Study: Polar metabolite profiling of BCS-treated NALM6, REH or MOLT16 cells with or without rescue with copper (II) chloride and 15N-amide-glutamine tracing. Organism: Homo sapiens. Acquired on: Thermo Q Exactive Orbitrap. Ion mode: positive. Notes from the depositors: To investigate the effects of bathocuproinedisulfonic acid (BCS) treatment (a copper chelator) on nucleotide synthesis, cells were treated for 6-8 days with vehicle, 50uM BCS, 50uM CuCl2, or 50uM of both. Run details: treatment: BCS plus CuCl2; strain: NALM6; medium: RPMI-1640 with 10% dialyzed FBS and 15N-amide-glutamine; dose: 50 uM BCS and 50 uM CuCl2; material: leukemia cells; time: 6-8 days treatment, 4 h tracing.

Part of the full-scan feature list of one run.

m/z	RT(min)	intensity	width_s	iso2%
124.091	0.14	3.7e5	6	-
462.361	0.24	7.6e4	23	-
124.083	0.27	4.0e5	33	-
98.068	0.27	1.0e5	23	-
98.074	0.27	8.6e4	11	-
135.081	0.30	1.5e5	18	-
86.073	0.30	1.2e5	21	-
136.087	0.32	8.4e5	11	-
99.068	0.35	1.4e5	17	-
98.075	0.37	1.1e5	17	-
136.087	0.40	7.4e5	6	-
99.075	0.45	6.4e5	23	-
99.079	0.45	5.7e5	23	-
124.092	0.45	2.8e5	9	-
97.063	0.45	1.3e5	32	-
99.068	0.45	1.3e5	12	-
96.068	0.45	9.4e4	23	-
86.073	0.55	1.7e5	11	-
91.050	0.57	8.5e4	27	-
86.073	0.63	8.8e4	12	-
237.196	0.65	4.4e5	62	-
135.081	0.65	1.3e5	27	-
176.082	0.65	8.1e4	24	-
240.109	0.65	8.0e4	27	-
277.139	0.65	7.4e4	23	-
115.123	0.73	9.3e4	9	-
73.076	0.75	3.0e5	18	-
102.066	0.75	1.7e5	32	-
126.094	0.78	9.4e4	37	-
124.083	0.80	4.6e5	33	-
104.107	0.85	1.5e5	9	-
172.141	0.88	7.8e4	52	-
124.095	0.88	7.8e4	68	-
99.068	0.90	1.3e5	18	-
238.199	0.95	8.3e4	50	-
98.075	1.03	1.0e5	27	-
86.073	1.03	1.0e5	20	-
98.068	1.03	9.6e4	18	-
123.079	1.06	8.6e5	32	-
139.074	1.06	6.3e5	32	-
99.079	1.06	5.8e5	29	-
99.068	1.08	1.6e5	20	-
96.068	1.11	8.0e4	38	-
86.084	1.13	4.1e5	12	-
82.053	1.18	2.2e5	17	-
99.092	1.23	6.0e5	24	-
76.039	1.23	5.7e5	23	-
101.035	1.23	3.3e5	21	-
85.073	1.23	1.7e5	23	-
85.040	1.26	5.9e5	49	-
105.066	1.26	8.0e4	27	-
124.093	1.28	2.3e5	9	-
73.076	1.31	7.2e5	6	-
117.066	1.31	7.1e5	11	-
170.093	1.31	6.1e5	11	-
131.082	1.31	4.8e5	9	-
141.077	1.31	4.6e5	11	-
145.097	1.31	4.5e5	6	-
102.066	1.31	4.2e5	6	-
182.190	1.31	3.8e5	42	-
194.104	1.31	3.7e5	26	-
116.082	1.31	3.4e5	6	-
206.104	1.31	3.3e5	26	-
195.088	1.31	3.2e5	17	-
184.108	1.31	3.1e5	14	-
209.103	1.31	3.0e5	15	-
182.093	1.31	2.8e5	18	-
218.103	1.31	2.4e5	11	-
224.114	1.31	2.3e5	11	-
211.119	1.31	2.3e5	21	-
210.099	1.31	2.2e5	6	-
130.061	1.31	2.1e5	18	-
171.088	1.31	2.1e5	56	-
186.087	1.31	2.0e5	12	-
238.129	1.31	2.0e5	11	-
236.114	1.31	1.9e5	17	-
222.098	1.31	1.9e5	17	-
250.129	1.31	1.9e5	6	-
233.114	1.31	1.8e5	11	-
196.108	1.31	1.6e5	6	-
234.134	1.31	1.6e5	21	-
181.072	1.31	1.6e5	18	-
174.087	1.31	1.6e5	17	-
248.113	1.31	1.5e5	17	-
192.088	1.31	1.5e5	27	-
113.090	1.31	1.5e5	49	-
103.050	1.31	1.5e5	14	-
180.113	1.31	1.5e5	21	-
221.103	1.31	1.5e5	15	-
139.062	1.31	1.5e5	64	-
173.103	1.31	1.5e5	9	-
247.129	1.31	1.4e5	24	-
225.098	1.31	1.4e5	17	-
259.129	1.31	1.3e5	11	-
212.114	1.31	1.3e5	20	-
266.124	1.31	1.3e5	9	-
160.072	1.31	1.2e5	12	-
204.088	1.31	1.2e5	17	-
227.114	1.31	1.2e5	15	-
157.072	1.31	1.2e5	23	-
180.077	1.31	1.2e5	21	-
239.113	1.31	1.2e5	11	-
249.145	1.31	1.1e5	23	-
277.139	1.31	1.1e5	21	-
396.197	1.31	1.1e5	14	-
201.098	1.31	1.1e5	12	-
223.130	1.31	1.0e5	17	-
252.108	1.31	1.0e5	18	-
240.109	1.31	1.0e5	15	-
235.118	1.31	1.0e5	24	-
166.061	1.31	1.0e5	40	-
246.134	1.31	9.9e4	23	-
184.072	1.31	9.9e4	44	-
212.103	1.31	9.9e4	20	-
234.098	1.31	9.8e4	12	-
188.103	1.31	9.6e4	23	-
169.097	1.31	9.6e4	21	-
251.124	1.31	9.5e4	26	-
275.124	1.31	9.5e4	17	-
114.055	1.31	9.1e4	18	-
261.108	1.31	9.1e4	8	-
147.077	1.31	9.1e4	47	-
159.076	1.31	9.0e4	21	-
230.103	1.31	8.6e4	23	-
91.050	1.31	8.5e4	20	-
203.093	1.31	8.4e4	26	-
90.091	1.31	8.1e4	24	-
155.101	1.31	8.1e4	21	-
219.098	1.31	8.0e4	55	-
152.093	1.31	8.0e4	29	-
161.092	1.31	8.0e4	23	-
215.113	1.31	7.7e4	23	-
236.150	1.31	7.7e4	21	-
265.140	1.31	7.3e4	40	-
262.129	1.33	7.6e4	30	-
102.128	1.36	9.5e4	24	-
518.257	1.46	1.3e5	17	-
99.068	1.51	1.1e5	20	-
86.084	1.54	5.9e5	6	-
124.083	1.54	2.4e5	18	-
627.531	1.66	6.1e5	13	-
339.287	1.66	3.1e5	11	-
577.517	1.66	2.8e5	9	-
605.550	1.66	1.2e5	8	-
838.551	1.69	5.7e5	15	-
836.537	1.69	4.5e5	15	-
788.539	1.71	5.7e5	10	-
762.522	1.71	5.0e5	13	-
812.540	1.71	4.6e5	12	-
887.559	1.71	4.0e5	13	-
84.284	1.71	1.9e5	12	-
87.510	1.71	1.9e5	21	-
625.515	1.71	1.7e5	9	-
603.534	1.71	1.5e5	12	-
662.569	1.71	1.2e5	12	-
745.591	1.74	9.2e5	10	-
750.535	1.74	9.0e5	12	-
674.281	1.74	8.9e5	6	-
772.614	1.74	8.8e5	10	-
84.620	1.74	8.6e5	10	-
885.362	1.74	8.4e5	7	-
767.534	1.74	7.5e5	10	-
796.578	1.74	7.2e5	10	-
918.368	1.74	6.7e5	6	-
740.519	1.74	6.4e5	12	-
820.616	1.74	6.2e5	9	-
902.571	1.74	6.1e5	10	-
814.556	1.74	6.1e5	13	-
794.563	1.74	5.8e5	10	-
943.413	1.74	5.6e5	9	-
90.066	1.74	5.5e5	7	-
86.951	1.74	5.5e5	9	-
89.842	1.74	5.4e5	9	-
798.593	1.74	5.4e5	10	-
680.474	1.74	5.3e5	7	-
775.597	1.74	5.1e5	10	-
745.554	1.74	4.4e5	10	-
822.632	1.74	4.4e5	10	-
663.452	1.74	4.1e5	13	-
742.571	1.74	4.1e5	9	-
538.520	1.74	4.0e5	12	-
804.549	1.74	3.9e5	10	-
664.457	1.74	3.9e5	10	-
351.242	1.74	3.9e5	6	-
882.597	1.74	3.8e5	7	-
87.175	1.74	3.8e5	9	-
721.503	1.74	3.6e5	11	-
778.567	1.74	3.5e5	6	-
742.534	1.74	3.5e5	12	-
719.538	1.74	3.3e5	10	-
676.297	1.74	3.3e5	9	-
869.366	1.74	3.3e5	7	-
901.341	1.74	3.2e5	7	-
800.609	1.74	3.2e5	6	-
672.269	1.74	3.2e5	6	-
881.586	1.74	3.0e5	9	-
716.519	1.74	2.9e5	10	-
754.563	1.74	2.8e5	27	-
87.623	1.74	2.7e5	9	-
776.548	1.74	2.6e5	12	-
